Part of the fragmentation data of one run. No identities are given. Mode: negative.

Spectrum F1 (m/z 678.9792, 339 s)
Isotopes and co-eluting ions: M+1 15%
mz: 98.954; 166.992; 191.043; 265.137; 334.155; 623.803
intensity: 15.5; 100.0; 16.5; 14.2; 14.6; 15.4

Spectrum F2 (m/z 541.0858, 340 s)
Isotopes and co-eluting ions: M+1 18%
mz: 73.953; 174.185; 213.014; 217.057; 497.094
intensity: 8.2; 8.6; 75.2; 36.0; 100.0

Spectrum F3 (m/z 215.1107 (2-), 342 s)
mz: 60.862; 60.865; 122.893; 125.873; 128.995; 157.863; 166.992; 186.898; 194.987; 195.006
intensity: 21.7; 23.5; 47.3; 49.7; 26.9; 21.0; 50.6; 37.6; 100.0; 20.9

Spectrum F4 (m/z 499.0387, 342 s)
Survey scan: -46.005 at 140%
mz: 60.986; 60.990; 97.949; 152.874; 453.033
intensity: 28.4; 28.2; 12.4; 13.9; 100.0

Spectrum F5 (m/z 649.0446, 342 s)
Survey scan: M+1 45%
mz: 60.941; 95.046; 95.085; 206.031; 214.949; 214.975; 302.236; 389.262; 649.042
intensity: 31.4; 15.7; 17.3; 17.6; 100.0; 61.8; 22.8; 20.8; 92.7

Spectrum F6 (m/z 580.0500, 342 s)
mz: 57.015; 60.939; 60.942; 86.968; 87.986; 214.958; 302.232; 367.037; 430.685; 580.048
intensity: 6.2; 15.5; 7.0; 6.5; 7.1; 53.3; 10.7; 8.1; 9.5; 100.0

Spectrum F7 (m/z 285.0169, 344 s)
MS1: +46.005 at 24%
mz: 60.986; 101.940; 125.869; 178.992; 216.989; 244.984; 257.022; 264.990
intensity: 8.9; 5.6; 5.4; 6.7; 10.1; 9.2; 100.0; 24.1

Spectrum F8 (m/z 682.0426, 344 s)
mz: 60.983; 60.986; 198.034; 213.016; 453.034; 524.028; 682.049
intensity: 42.7; 39.9; 27.9; 28.1; 100.0; 32.1; 39.1

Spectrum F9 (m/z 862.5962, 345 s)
mz: 60.985; 60.988; 213.013; 224.762; 341.994; 408.191; 660.208
intensity: 53.6; 57.0; 100.0; 51.4; 53.2; 46.9; 52.2

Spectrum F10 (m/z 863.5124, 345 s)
mz: 60.958; 106.896; 213.014; 214.914; 282.320; 799.262
intensity: 25.2; 11.5; 34.3; 100.0; 13.2; 14.9

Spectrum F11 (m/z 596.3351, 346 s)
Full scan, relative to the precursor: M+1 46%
mz: 60.957; 63.003; 195.031; 212.104; 214.881; 214.908; 221.872; 311.294; 313.825; 523.143
intensity: 33.1; 16.6; 15.6; 17.8; 48.4; 100.0; 15.3; 17.0; 18.7; 16.1

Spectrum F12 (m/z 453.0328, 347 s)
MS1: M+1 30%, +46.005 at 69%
mz: 112.909; 143.010; 213.014; 217.183; 453.034
intensity: 6.1; 26.4; 54.2; 25.8; 100.0

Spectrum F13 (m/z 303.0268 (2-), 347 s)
mz: 66.659; 67.171; 79.956; 122.934; 132.412; 216.988; 217.172; 254.984; 257.022; 282.978
intensity: 10.6; 9.7; 14.1; 10.4; 11.4; 16.6; 38.4; 14.2; 100.0; 25.0

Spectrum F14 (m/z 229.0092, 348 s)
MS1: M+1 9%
mz: 229.009
intensity: 100.0

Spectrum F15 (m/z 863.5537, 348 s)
mz: 60.985; 173.185; 207.078; 213.014; 213.037; 302.238; 302.964; 379.320; 713.630; 798.845
intensity: 49.4; 24.2; 29.1; 100.0; 24.4; 43.1; 24.1; 24.2; 24.8; 28.4

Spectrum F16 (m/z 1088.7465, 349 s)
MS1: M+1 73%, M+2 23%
mz: 143.119; 144.103; 155.081; 186.123; 193.937; 197.129; 681.755; 693.452; 893.619; 1088.748
intensity: 61.0; 45.6; 100.0; 36.6; 30.2; 77.2; 30.3; 30.9; 47.1; 42.9

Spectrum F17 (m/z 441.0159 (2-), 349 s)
mz: 60.741; 60.744; 71.244; 71.420; 96.959; 205.447; 216.515; 253.944; 318.494; 441.016
intensity: 5.9; 5.5; 5.0; 5.0; 16.2; 4.9; 20.7; 5.5; 5.1; 100.0

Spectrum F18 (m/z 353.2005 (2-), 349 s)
mz: 53.578; 56.968; 60.694; 65.647; 96.959; 217.337; 266.986; 312.991; 332.994; 353.201
intensity: 3.4; 3.1; 5.2; 2.9; 34.9; 8.4; 7.2; 3.2; 5.2; 100.0

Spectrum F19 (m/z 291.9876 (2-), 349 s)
mz: 217.333; 228.025; 291.987
intensity: 7.8; 93.8; 100.0

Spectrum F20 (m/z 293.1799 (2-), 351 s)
mz: 96.959; 193.160; 217.303; 229.029; 252.989; 293.180
intensity: 54.4; 2.8; 1.7; 3.0; 2.2; 100.0

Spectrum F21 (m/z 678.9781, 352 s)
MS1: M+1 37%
mz: 127.951; 166.992; 217.055; 314.986; 438.031; 442.943; 470.882
intensity: 14.2; 100.0; 72.8; 30.8; 18.7; 18.2; 15.8

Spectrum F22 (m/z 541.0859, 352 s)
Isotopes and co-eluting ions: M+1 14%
mz: 60.900; 146.971; 213.014; 215.091; 215.116; 276.848; 420.061; 494.318; 497.096
intensity: 21.1; 9.2; 82.7; 49.5; 19.1; 10.8; 8.9; 11.5; 100.0

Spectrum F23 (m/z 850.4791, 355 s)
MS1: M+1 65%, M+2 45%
mz: 216.070; 299.208; 439.089; 510.406
intensity: 100.0; 21.8; 20.4; 19.0

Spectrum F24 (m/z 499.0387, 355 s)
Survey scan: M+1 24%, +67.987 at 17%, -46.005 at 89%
mz: 91.896; 195.120; 213.015; 453.033
intensity: 12.8; 13.6; 20.6; 100.0

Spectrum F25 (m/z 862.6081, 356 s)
mz: 60.985; 213.014; 279.730; 324.837; 837.176
intensity: 92.5; 100.0; 39.4; 43.7; 46.6

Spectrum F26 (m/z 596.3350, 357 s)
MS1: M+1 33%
mz: 187.023; 220.146; 221.155; 276.160; 311.296; 358.179; 362.174; 407.171; 536.371; 596.335
intensity: 27.1; 13.3; 21.7; 8.5; 65.6; 7.6; 12.2; 33.6; 14.3; 100.0

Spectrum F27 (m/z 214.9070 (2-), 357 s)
mz: 60.635; 122.893; 125.872; 128.995; 157.862; 166.992; 186.897; 194.986; 195.006; 218.958
intensity: 14.9; 49.0; 34.5; 33.4; 15.8; 64.0; 40.5; 100.0; 30.9; 36.6

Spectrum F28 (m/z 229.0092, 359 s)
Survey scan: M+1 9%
mz: 229.009
intensity: 100.0

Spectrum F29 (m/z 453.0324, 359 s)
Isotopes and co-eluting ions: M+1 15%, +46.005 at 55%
mz: 119.887; 143.011; 212.993; 213.014; 217.179; 307.671; 366.976; 453.035
intensity: 6.2; 29.4; 8.8; 42.9; 29.0; 7.3; 8.3; 100.0

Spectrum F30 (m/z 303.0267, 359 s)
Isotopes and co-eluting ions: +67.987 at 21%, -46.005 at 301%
mz: 72.876; 111.953; 214.991; 216.991; 217.272; 254.988; 257.021; 262.992; 282.983
intensity: 10.1; 11.3; 11.5; 27.1; 34.8; 17.0; 100.0; 12.9; 39.4

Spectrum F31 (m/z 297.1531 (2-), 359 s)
mz: 60.713; 60.717; 183.012; 216.905; 216.929; 228.989; 248.996; 256.984; 276.990; 297.153
intensity: 2.4; 2.9; 9.8; 3.9; 3.6; 5.0; 4.0; 8.1; 8.8; 100.0

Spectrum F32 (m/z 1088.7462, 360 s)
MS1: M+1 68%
mz: 101.071; 143.118; 155.081; 169.098; 186.125; 197.129; 417.164; 710.031; 893.617; 1088.740
intensity: 32.3; 36.1; 64.7; 33.0; 39.2; 100.0; 28.0; 30.0; 33.8; 40.1

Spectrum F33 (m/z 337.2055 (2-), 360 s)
mz: 60.786; 96.959; 102.948; 146.938; 215.961; 215.986; 266.984; 276.989; 316.978; 337.206
intensity: 7.6; 32.3; 9.8; 15.8; 7.5; 15.4; 5.5; 6.6; 18.5; 100.0

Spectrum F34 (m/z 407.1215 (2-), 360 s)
mz: 55.163; 60.784; 105.460; 125.872; 126.880; 146.527; 154.860; 215.961; 302.238; 407.121
intensity: 5.5; 11.1; 6.6; 27.0; 50.6; 5.7; 6.4; 32.1; 5.9; 100.0

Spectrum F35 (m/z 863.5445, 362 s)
mz: 80.040; 161.981; 213.015; 302.234; 435.020; 688.406
intensity: 30.8; 32.9; 100.0; 41.7; 36.3; 42.1

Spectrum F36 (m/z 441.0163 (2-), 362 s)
mz: 60.895; 76.169; 76.831; 86.067; 96.959; 105.522; 215.158; 300.308; 308.433; 441.016
intensity: 9.6; 5.1; 5.3; 5.6; 8.1; 4.6; 35.3; 5.1; 4.9; 100.0

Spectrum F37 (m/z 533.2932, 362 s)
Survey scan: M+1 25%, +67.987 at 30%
mz: 60.892; 60.895; 96.959; 123.866; 191.216; 215.140; 260.000; 404.785; 465.306; 468.890
intensity: 11.8; 19.6; 66.9; 9.2; 9.6; 81.2; 10.8; 10.7; 100.0; 9.8

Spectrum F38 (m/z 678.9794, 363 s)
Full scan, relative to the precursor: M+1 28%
mz: 60.904; 166.992; 215.113; 427.400
intensity: 29.5; 78.5; 100.0; 13.8

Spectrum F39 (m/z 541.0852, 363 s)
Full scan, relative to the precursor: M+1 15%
mz: 60.902; 65.039; 66.011; 126.155; 195.024; 212.779; 213.014; 215.089; 215.117; 497.095
intensity: 14.7; 7.1; 7.9; 7.2; 11.6; 8.3; 64.6; 29.5; 25.2; 100.0

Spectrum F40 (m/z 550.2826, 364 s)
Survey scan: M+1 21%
mz: 96.959; 107.063; 128.992; 141.185; 188.900; 233.188; 465.301; 550.285
intensity: 100.0; 9.3; 11.4; 10.0; 10.6; 11.2; 91.4; 19.2

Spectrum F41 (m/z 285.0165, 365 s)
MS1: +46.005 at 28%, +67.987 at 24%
mz: 50.919; 60.989; 207.892; 213.015; 216.000; 216.989; 244.984; 257.021; 257.816; 264.988
intensity: 7.8; 11.6; 7.7; 7.7; 8.9; 21.8; 27.3; 100.0; 8.1; 39.9

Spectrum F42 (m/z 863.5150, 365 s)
mz: 60.984; 157.207; 213.014; 260.020; 374.387; 435.019; 478.446
intensity: 85.3; 41.2; 100.0; 41.4; 38.5; 63.1; 41.0

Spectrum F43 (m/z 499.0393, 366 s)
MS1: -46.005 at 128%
mz: 61.931; 185.132; 217.968; 453.033; 459.773
intensity: 15.7; 15.9; 16.1; 100.0; 16.7

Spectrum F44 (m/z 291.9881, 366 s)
mz: 228.025; 291.987
intensity: 100.0; 86.9

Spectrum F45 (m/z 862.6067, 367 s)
mz: 60.983; 60.986; 89.884; 213.013
intensity: 100.0; 47.8; 42.5; 88.6

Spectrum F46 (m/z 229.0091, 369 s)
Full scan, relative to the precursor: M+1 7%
mz: 214.909; 229.009
intensity: 0.8; 100.0

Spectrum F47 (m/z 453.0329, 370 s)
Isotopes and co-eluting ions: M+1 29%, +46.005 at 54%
mz: 73.948; 95.006; 143.011; 213.014; 217.164; 217.188; 453.034
intensity: 7.3; 8.0; 18.7; 44.4; 14.6; 18.5; 100.0

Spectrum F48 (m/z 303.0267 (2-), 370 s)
mz: 59.104; 60.601; 60.702; 75.491; 115.050; 169.404; 216.988; 217.164; 257.021; 282.980
intensity: 10.0; 10.4; 11.0; 10.3; 9.8; 9.2; 25.2; 39.4; 100.0; 31.5

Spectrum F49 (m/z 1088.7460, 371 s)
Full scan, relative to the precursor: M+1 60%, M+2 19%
mz: 143.119; 144.102; 155.082; 186.124; 197.129; 256.203; 508.344; 706.220; 908.962; 1088.736
intensity: 51.4; 36.8; 56.0; 43.7; 100.0; 38.6; 36.2; 39.6; 33.8; 75.1

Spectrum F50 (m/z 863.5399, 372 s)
mz: 60.988; 60.991; 85.113; 213.014; 224.884; 705.589; 850.042
intensity: 35.0; 100.0; 45.3; 93.8; 47.5; 52.4; 47.9

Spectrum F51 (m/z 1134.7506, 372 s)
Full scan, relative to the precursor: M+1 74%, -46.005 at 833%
mz: 118.702; 122.633; 125.711; 148.026; 157.364; 472.600; 705.717
intensity: 71.5; 59.7; 61.5; 60.2; 60.0; 71.9; 100.0

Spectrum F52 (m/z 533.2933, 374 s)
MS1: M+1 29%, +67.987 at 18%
mz: 60.988; 68.952; 96.959; 465.303
intensity: 23.3; 8.1; 92.4; 100.0

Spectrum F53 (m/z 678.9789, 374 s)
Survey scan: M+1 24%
mz: 60.984; 107.919; 166.992; 302.188; 310.385; 314.986; 349.673; 587.399
intensity: 33.4; 15.5; 100.0; 30.4; 17.0; 17.8; 19.7; 18.4

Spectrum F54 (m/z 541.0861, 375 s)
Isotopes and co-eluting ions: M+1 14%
mz: 70.082; 77.047; 213.014; 257.005; 357.887; 497.096
intensity: 8.9; 8.1; 78.5; 9.9; 9.2; 100.0

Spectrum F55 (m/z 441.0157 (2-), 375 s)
mz: 52.048; 60.813; 96.959; 104.593; 215.673; 215.698; 265.700; 377.525; 413.781; 441.016
intensity: 5.1; 11.4; 7.0; 5.1; 6.3; 24.5; 5.1; 5.8; 5.4; 100.0

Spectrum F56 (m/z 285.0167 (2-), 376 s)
mz: 60.689; 100.534; 109.038; 178.992; 216.990; 217.452; 221.560; 244.985; 257.022; 264.988
intensity: 11.1; 7.1; 6.7; 8.6; 17.2; 28.1; 6.7; 17.3; 100.0; 35.9

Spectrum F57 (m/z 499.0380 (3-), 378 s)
mz: 108.153; 125.097; 143.145; 196.005; 217.342; 438.986; 453.033; 458.992; 478.994; 1231.432
intensity: 3.8; 5.2; 4.7; 4.6; 20.3; 7.4; 100.0; 7.7; 6.2; 5.2

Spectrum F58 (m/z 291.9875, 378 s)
mz: 60.987; 228.025; 291.987
intensity: 4.3; 95.3; 100.0

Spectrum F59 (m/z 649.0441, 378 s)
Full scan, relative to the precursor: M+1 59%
mz: 53.069; 60.985; 344.023; 646.172; 649.043
intensity: 15.8; 34.2; 17.1; 18.8; 100.0

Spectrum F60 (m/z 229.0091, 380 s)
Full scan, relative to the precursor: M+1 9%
mz: 229.009
intensity: 100.0

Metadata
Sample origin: Mus musculus
MS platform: Thermo Q Exactive HF-X Orbitrap
Run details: method: reversed phase C18 lipidomics, positive/negative switching; extract: water/methanol/MTBE liquid-liquid partition; material: liver; genotype: p53 K316P mutant; strain: C57BL/6J; experimental factor(s): p53 K316P m/m
Data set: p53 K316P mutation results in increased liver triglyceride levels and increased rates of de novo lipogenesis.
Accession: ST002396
